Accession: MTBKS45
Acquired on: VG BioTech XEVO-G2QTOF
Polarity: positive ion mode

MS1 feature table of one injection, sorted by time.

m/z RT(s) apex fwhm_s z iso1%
279.164 665 2.8e2 2 - -
466.412 665 4.6e2 1 - -
422.354 665 3.5e2 2 - -
273.175 665 2.7e2 2 - -
703.540 665 5.1e2 2 - -
102.092 665 3.6e2 1 - -
271.193 665 3.0e2 1 - -
361.238 665 4.8e2 1 - -
452.404 665 3.2e2 1 - -
465.392 665 4.9e2 2 - -
355.287 665 4.2e2 1 - -
504.343 665 3.1e2 2 - -
796.263 665 2.9e2 1 - -
359.245 665 2.7e2 1 - -
391.290 665 4.6e2 1 - -
249.209 665 4.0e2 1 - -
130.159 665 2.7e2 1 - -
375.218 665 2.7e2 1 - -
182.192 666 5.0e2 3 - -
142.098 666 3.3e2 1 - -
777.244 666 2.9e2 0 - -
711.202 666 2.8e2 1 - -
112.088 666 2.8e2 1 - -
439.389 666 3.6e2 1 - -
251.188 666 3.2e2 2 - -
710.208 666 6.1e2 1 - -
693.192 666 5.3e2 1 1 63
510.432 666 3.1e2 1 - -
466.419 666 3.0e2 1 - -
484.411 666 2.8e2 1 - -
781.260 666 2.6e2 1 - -
531.397 666 2.9e2 1 - -
179.066 666 2.8e2 1 - -
259.176 666 2.7e2 1 - -
459.317 666 5.5e2 1 - -
361.239 666 4.1e2 1 - -
111.019 666 2.7e2 4 - -
378.329 666 4.9e2 3 - -
636.404 666 3.2e2 0 - -
466.414 666 4.1e2 1 - -
